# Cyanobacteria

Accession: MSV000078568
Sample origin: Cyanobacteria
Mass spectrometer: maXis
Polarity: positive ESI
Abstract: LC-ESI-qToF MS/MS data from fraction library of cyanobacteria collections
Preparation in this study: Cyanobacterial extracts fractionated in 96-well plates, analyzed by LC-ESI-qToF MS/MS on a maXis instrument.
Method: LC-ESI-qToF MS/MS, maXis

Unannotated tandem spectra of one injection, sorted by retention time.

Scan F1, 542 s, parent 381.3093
strong (>30%): 97.109 112.030 123.128 131.085 147.116 161.133 175.148 188.155 191.147 200.067 215.195 356.782 357.195 364.804 365.348 373.784 378.778 379.296

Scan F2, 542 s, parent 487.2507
strong (>30%): 128.064 147.120 161.138 165.132 196.113 229.175 256.284 341.236 377.229 410.684 443.253 451.259 453.268 468.274 484.421 485.265 485.299 485.363

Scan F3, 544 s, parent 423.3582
strong (>30%): 111.076 135.122 225.076 257.164 263.164 268.217 315.141 317.281 336.355 343.150 357.293 379.285 381.292 388.280 391.721 421.110 421.276 421.813

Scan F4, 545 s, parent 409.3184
strong (>30%): 377.279 395.293
medium (5-30%): 136.067 145.040 163.086 191.118 229.135 275.250 303.244 331.242 332.232 349.250 378.283 378.781 396.289 406.362 407.183 407.298

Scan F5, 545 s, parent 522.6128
strong (>30%): 70.001 127.003 134.099 162.992 191.109 192.105 205.121 233.109 271.081 276.847 305.250 357.157 411.196 455.297 465.319 516.012 518.351 520.586

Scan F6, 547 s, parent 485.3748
strong (>30%): 443.258 482.527 483.533
medium (5-30%): 125.094 145.110 181.119 188.106 214.157 248.096 353.313 438.273 442.249 464.343 466.218 466.983 468.399 482.255 482.381

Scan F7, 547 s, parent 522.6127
strong (>30%): 131.083 163.083 210.118 212.130 237.222 249.203 270.309 285.190 285.259 319.308 342.804 451.353 453.377 485.366 487.335 489.337 515.294 519.357

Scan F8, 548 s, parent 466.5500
strong (>30%): 111.051 149.142 185.136 191.109 205.124 206.128 246.198 289.224 343.357 424.316 427.361 428.369 445.366 446.376 450.380 463.306 463.789 464.312

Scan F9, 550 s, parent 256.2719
strong (>30%): 79.887 98.094 112.110 119.972 130.121 135.113 148.972 177.157 196.175 196.205 197.101 202.234 213.186 225.088 233.003 236.922 239.258 249.153

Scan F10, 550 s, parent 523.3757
strong (>30%): 455.289 457.286 485.358
medium (5-30%): 193.082 195.104 233.107 355.157 456.286 458.287 465.314 465.351 466.313 486.363 487.334 505.348 508.383 520.584 521.326

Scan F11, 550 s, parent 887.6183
strong (>30%): 455.291 457.288
medium (5-30%): 419.316 456.294 458.288
weak (<5%): 420.317

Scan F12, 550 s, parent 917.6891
strong (>30%): 485.360 486.361
medium (5-30%): 391.210 395.220 455.291 482.530 487.305 487.369
weak (<5%): 165.137 235.100 363.278 408.160 423.249 431.272 483.559 489.276 522.605 744.505
